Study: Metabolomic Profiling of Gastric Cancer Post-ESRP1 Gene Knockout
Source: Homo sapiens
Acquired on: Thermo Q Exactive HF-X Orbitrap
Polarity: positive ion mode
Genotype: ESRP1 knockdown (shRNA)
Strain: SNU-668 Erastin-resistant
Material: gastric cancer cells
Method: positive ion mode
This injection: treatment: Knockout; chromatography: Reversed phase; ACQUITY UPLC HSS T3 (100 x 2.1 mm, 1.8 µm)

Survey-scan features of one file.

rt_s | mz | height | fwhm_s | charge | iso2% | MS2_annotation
355 | 530.3889 | 3.3e7 | 4 | 1 | 5 | C25H56NO10+
355 | 290.2683 | 2.1e7 | 2 | 1 | - | C16H36NO3+
355 | 535.3442 | 1.7e7 | 6 | 1 | 5 |
357 | 73.5323 | 2.6e7 | 6 | - | - |
359 | 84.0812 | 4.0e8 | 7 | 1 | - |
359 | 149.0233 | 1.9e8 | 2 | 1 | - |
359 | 223.0962 | 6.2e7 | 2 | 1 | - |
359 | 245.0781 | 2.1e7 | 2 | 1 | - |
359 | 209.0806 | 1.8e7 | 2 | 1 | - |
359 | 346.1492 | 1.6e7 | 3 | 1 | 13 |
360 | 121.1224 | 3.1e7 | 12 | 1 | - |
361 | 362.3257 | 3.3e7 | 3 | 1 | - |
361 | 279.0928 | 1.5e7 | 3 | 1 | - |
362 | 274.2736 | 6.0e8 | 3 | 1 | 1 |
362 | 387.1795 | 4.1e8 | 3 | 1 | 4 |
362 | 318.2997 | 1.7e8 | 3 | 1 | 2 |
362 | 409.1615 | 1.4e8 | 3 | 1 | 4 |
362 | 404.2061 | 1.3e8 | 3 | 1 | 4 | C22H30NO6+
362 | 425.1352 | 1.1e8 | 3 | 1 | 6 |
362 | 105.0702 | 9.5e7 | 3 | 1 | - | C8H9+
362 | 121.0649 | 5.0e7 | 3 | 1 | - | C8H9O+
362 | 267.1222 | 3.1e7 | 3 | 1 | - | C14H19O5+
362 | 455.1540 | 1.7e7 | 3 | 1 | 14 |
362 | 205.0782 | 1.4e7 | 3 | 2 | - |
362 | 102.1280 | 1.5e8 | 11 | - | - |
362 | 114.0915 | 2.1e7 | 4 | - | - |
363 | 230.2476 | 2.8e7 | 3 | 1 | - |
363 | 158.1539 | 1.5e7 | 3 | 1 | - |
364 | 376.2588 | 3.1e7 | 3 | 1 | 3 | C21H34N3O3+
364 | 82.0656 | 2.0e7 | 4 | - | - |
364 | 246.1519 | 1.4e7 | 3 | 1 | - |
364 | 288.2893 | 1.7e8 | 4 | 1 | 2 |
364 | 88.1125 | 5.6e7 | 12 | - | - |
364 | 102.0917 | 2.4e7 | 15 | - | - |
365 | 304.2994 | 5.1e7 | 3 | 1 | 2 | C21H38N+
365 | 91.0546 | 2.9e7 | 4 | 1 | - |
366 | 225.1959 | 7.4e7 | 2 | 1 | - | Dicyclohexylurea, C13H24N2O [M+H]+
366 | 80.0499 | 2.9e7 | 35 | - | - |
366 | 114.0915 | 2.2e7 | 3 | - | - |
366 | 483.1856 | 1.5e7 | 3 | 1 | 13 |
366 | 415.2109 | 7.4e8 | 3 | 1 | 4 |
366 | 84.0812 | 4.7e8 | 4 | 1 | - |
366 | 437.1928 | 3.0e8 | 3 | 1 | 4 |
366 | 453.1667 | 1.9e8 | 4 | 1 | 6 |
366 | 432.2374 | 1.8e8 | 4 | 1 | 4 |
366 | 119.0857 | 1.7e8 | 3 | 1 | - |
366 | 135.0804 | 6.5e7 | 3 | 1 | - | C9H11O+
366 | 516.2949 | 4.1e7 | 3 | 1 | 7 | C28H37F3N5O+
366 | 281.1379 | 3.7e7 | 3 | 1 | - | C15H21O5+
366 | 107.0858 | 2.2e7 | 3 | 1 | - | C8H11+
366 | 219.0939 | 1.4e7 | 3 | 2 | - |
366 | 91.0546 | 3.4e7 | 3 | 1 | - |
366 | 460.2684 | 1.6e7 | 5 | 1 | - |
367 | 102.1280 | 1.8e8 | 4 | - | - |
367 | 346.3309 | 3.5e7 | 3 | 1 | - |
367 | 302.3048 | 9.0e7 | 3 | 1 | 2 |
368 | 119.0857 | 8.3e7 | 2 | - | - |
368 | 84.0812 | 4.5e8 | 7 | - | - |
368 | 172.1694 | 4.6e7 | 2 | 1 | - | C10H22NO+
368 | 377.2980 | 4.3e7 | 3 | 1 | 5 |
368 | 372.3100 | 3.3e7 | 3 | 1 | - |
368 | 430.3456 | 2.8e7 | 3 | 1 | 6 |
368 | 114.0915 | 2.5e7 | 3 | - | - |
369 | 84.0812 | 4.3e8 | 1 | - | - |
369 | 359.2873 | 5.3e7 | 3 | 1 | - |
369 | 435.3012 | 2.2e7 | 3 | 1 | - |
369 | 358.2812 | 1.6e7 | 3 | - | - |
369 | 102.0916 | 2.7e7 | 5 | 1 | - |
369 | 82.0656 | 1.9e7 | 2 | - | - |
370 | 398.3257 | 4.1e7 | 3 | 1 | 3 | CAR 16:1, C23H43NO4 [M+H]+
370 | 332.3305 | 3.8e7 | 3 | 1 | - |
370 | 316.3204 | 2.7e7 | 4 | 1 | - | C19H42NO2+
371 | 297.2027 | 2.3e7 | 3 | 1 | - |
371 | 82.0656 | 2.0e7 | 3 | - | - |
371 | 165.0881 | 2.0e7 | 4 | 1 | - |
372 | 374.3620 | 2.6e7 | 3 | 1 | - |
372 | 330.3359 | 6.4e7 | 4 | 1 | 2 | C20H44NO2+
373 | 82.0656 | 1.9e7 | 21 | - | - |
373 | 403.3602 | 1.9e8 | 3 | 1 | 3 |
373 | 400.3414 | 1.7e8 | 3 | 1 | 4 | C23H46NO4+
373 | 121.1224 | 3.2e7 | 6 | - | - |
374 | 426.3569 | 1.7e8 | 3 | 1 | 4 | C25H48NO4+
374 | 356.3515 | 2.3e7 | 3 | 1 | - | C22H46NO2+
374 | 102.1280 | 2.5e8 | 6 | - | - |
375 | 84.0812 | 4.2e8 | 3 | - | - |
375 | 383.2032 | 3.5e7 | 3 | 1 | 3 |
375 | 149.0232 | 1.0e8 | 3 | 1 | - |
375 | 301.1405 | 6.4e7 | 3 | 1 | - |
375 | 279.1586 | 5.4e7 | 3 | 1 | - | C16H23O4+
376 | 84.0812 | 3.6e8 | 3 | - | - |
376 | 200.2007 | 3.4e7 | 3 | 1 | - |
376 | 296.2578 | 3.4e7 | 4 | 1 | - |
376 | 318.2397 | 1.9e7 | 4 | 1 | - |
377 | 358.3672 | 3.2e7 | 4 | 1 | - | C22H48NO2+
378 | 428.3716 | 3.3e7 | 4 | 1 | 4 |
378 | 425.2137 | 2.9e7 | 3 | 1 | - |
378 | 403.2319 | 1.4e7 | 3 | 1 | - |
380 | 494.3232 | 2.6e7 | 4 | 1 | - |
380 | 130.1590 | 1.8e7 | 22 | - | - | C8H20N+
380 | 102.1280 | 2.8e8 | 13 | 1 | - |
380 | 88.1125 | 9.9e7 | 23 | - | - |
381 | 252.2318 | 2.9e7 | 4 | 1 | - |
382 | 172.1330 | 1.7e7 | 4 | 1 | - | C9H18NO2+
383 | 278.2475 | 1.2e8 | 4 | 1 | - | C18H32NO+
383 | 261.2210 | 2.1e7 | 4 | 1 | - | C18H29O+
384 | 228.2320 | 1.1e8 | 3 | 1 | 1 | C14H29NO [M+H]+
384 | 786.6001 | 3.6e7 | 13 | 1 | - | PC 36:2, C44H84NO8P [M+H]+
385 | 84.0812 | 4.0e8 | 6 | - | - |
385 | 310.3098 | 2.5e7 | 17 | - | - |
385 | 254.2475 | 4.1e8 | 3 | 1 | 2 | C16H32NO+
386 | 480.3077 | 2.3e7 | 4 | 1 | - | LPE 18:1, C23H46NO7P [M+H]+
387 | 533.5031 | 1.4e7 | 3 | 1 | - |
388 | 280.2631 | 3.6e9 | 4 | 1 | 2 | C18H34NO+
388 | 263.2366 | 6.4e8 | 4 | 1 | 2 | C18H31O+
388 | 245.2261 | 1.6e8 | 4 | 1 | 2 | C18H29+
388 | 198.1850 | 4.2e7 | 4 | 1 | - | C12H24NO+
388 | 95.0859 | 3.7e7 | 4 | 1 | - | C7H11+
388 | 184.1694 | 3.6e7 | 4 | 1 | - | C11H22NO+
388 | 91.0546 | 3.3e7 | 4 | 1 | - |
388 | 142.1226 | 2.9e7 | 5 | 1 | - | C8H16NO+
388 | 109.1014 | 2.7e7 | 4 | 1 | - | C8H13+
388 | 170.1538 | 2.6e7 | 4 | 1 | - | C10H20NO+
388 | 114.0915 | 2.6e7 | 15 | - | - |
388 | 156.1382 | 2.5e7 | 4 | 1 | - | C9H18NO+
388 | 224.2006 | 2.0e7 | 4 | 1 | - | C14H26NO+
388 | 118.0652 | 1.9e7 | 4 | 1 | - | C8H8N+
388 | 210.1850 | 1.9e7 | 3 | 1 | - | C13H24NO+
388 | 105.0701 | 1.8e7 | 4 | 1 | - | C8H9+
388 | 128.1070 | 1.6e7 | 4 | - | - | C7H14NO+
388 | 149.1323 | 1.4e7 | 3 | 1 | - |
388 | 559.5188 | 2.2e8 | 3 | 1 | - | C36H67N2O2+
388 | 81.0703 | 2.5e7 | 3 | 1 | - |
388 | 242.2473 | 1.9e7 | 3 | 1 | - |
388 | 121.1013 | 1.5e7 | 5 | 1 | - | C9H13+
388 | 163.1480 | 1.4e7 | 4 | 1 | - |
389 | 760.5842 | 5.5e7 | 10 | - | - | PC 34:1, C42H82NO8P [M+H]+
389 | 88.1125 | 8.0e7 | 4 | - | - |
389 | 438.2971 | 6.2e7 | 3 | 1 | - | C21H44NO6P [M+H]+
389 | 496.3388 | 4.6e7 | 4 | 1 | 5 | LPC 16:0, C24H50NO7P [M+H]+
389 | 268.2631 | 2.9e7 | 3 | 1 | - |
390 | 559.4169 | 7.3e7 | 3 | 1 | 6 |
390 | 441.3175 | 5.5e7 | 3 | 1 | - |
390 | 309.2027 | 2.7e7 | 3 | 1 | - |
390 | 761.5878 | 2.5e7 | 10 | - | - |
390 | 177.0881 | 2.4e7 | 3 | 1 | - |
390 | 85.0846 | 2.1e7 | 4 | - | - |
390 | 499.3596 | 1.8e7 | 3 | 1 | - |
390 | 501.3751 | 1.7e7 | 3 | 1 | - |
390 | 464.3126 | 1.4e7 | 3 | 1 | - | C23H47NO6P+
390 | 522.3544 | 5.0e7 | 4 | 1 | 6 | LPC 18:1, C26H52NO7P [M+H]+
390 | 121.1224 | 2.1e7 | 3 | - | - |
391 | 84.0812 | 3.2e8 | 5 | - | - |
392 | 256.2631 | 1.2e9 | 3 | 1 | 1 |
392 | 561.5345 | 3.0e7 | 8 | 1 | - |
392 | 537.5344 | 5.1e7 | 2 | 1 | - |
393 | 730.5371 | 3.5e7 | 8 | 1 | 14 | PC 32:2, C40H76NO8P [M+H]+
393 | 240.2318 | 2.0e7 | 5 | - | - |
393 | 282.2787 | 6.3e9 | 6 | 1 | 2 |
393 | 563.5501 | 3.4e8 | 5 | 1 | 8 | C36H71N2O2+
393 | 265.2522 | 2.3e8 | 6 | 1 | 2 | C18H33O+
393 | 247.2417 | 9.5e7 | 6 | 1 | 3 | C18H31+
393 | 88.1126 | 7.2e7 | 4 | - | - |
394 | 212.2006 | 2.5e7 | 6 | 1 | - | C13H26NO+
394 | 304.2607 | 1.7e7 | 5 | 1 | - |
394 | 226.2163 | 2.7e7 | 6 | 1 | - | C14H28NO+
395 | 704.5217 | 1.4e7 | 7 | 1 | - | PC 30:1, C38H74NO8P [M+H]+
396 | 308.2942 | 1.6e7 | 4 | 1 | - |
396 | 463.3385 | 1.5e7 | 6 | 1 | - |
397 | 102.1280 | 2.8e8 | 9 | - | - |
398 | 84.0812 | 3.0e8 | 4 | - | - |
399 | 114.0915 | 1.5e7 | 13 | - | - |
400 | 102.1280 | 3.2e8 | 3 | - | - |
400 | 413.2655 | 2.5e8 | 3 | 1 | 4 |
400 | 391.2835 | 9.0e7 | 3 | 1 | - |
400 | 149.0232 | 8.8e7 | 3 | 1 | - |
400 | 429.2393 | 3.1e7 | 3 | 1 | 7 |
401 | 284.2942 | 4.6e8 | 3 | 1 | 2 |
401 | 591.5813 | 3.0e7 | 4 | 1 | - |
401 | 310.3099 | 1.0e9 | 4 | 1 | 2 |
401 | 293.2833 | 3.8e7 | 4 | 1 | - |
401 | 619.6124 | 1.7e7 | 3 | 1 | - |
402 | 393.2968 | 5.8e7 | 3 | 1 | - |
402 | 414.3053 | 2.8e7 | 48 | - | - | C19H44NO8+
403 | 102.1280 | 3.4e8 | 6 | - | - |
403 | 116.1435 | 3.6e7 | 14 | - | - |
403 | 84.0812 | 2.6e8 | 6 | - | - |
403 | 80.0499 | 2.0e7 | 15 | - | - |
407 | 84.0812 | 2.2e8 | 3 | - | - |
407 | 200.0470 | 2.0e7 | 9 | 1 | 34 | Fenclonine, C9H10ClNO2 [M+H]+
410 | 84.0812 | 2.3e8 | 3 | - | - |
410 | 338.3410 | 8.1e7 | 3 | 1 | 4 | FA 22:1 amide, C22H43NO [M+H]+
410 | 312.3254 | 2.9e7 | 3 | 1 | - |
411 | 102.1280 | 3.7e8 | 9 | - | - |
413 | 102.0917 | 1.9e7 | 8 | - | - |
415 | 185.1171 | 2.3e7 | 5 | 1 | - | C10H17O3+
415 | 315.2525 | 1.9e7 | 5 | 1 | - | C18H35O4+
416 | 449.3595 | 1.5e9 | 4 | 1 | 5 |
416 | 427.3776 | 3.4e8 | 4 | 1 | 5 | C26H51O4+
416 | 465.3335 | 2.7e8 | 4 | 1 | 6 |
416 | 444.4042 | 1.5e8 | 4 | 1 | 4 | C26H54NO4+
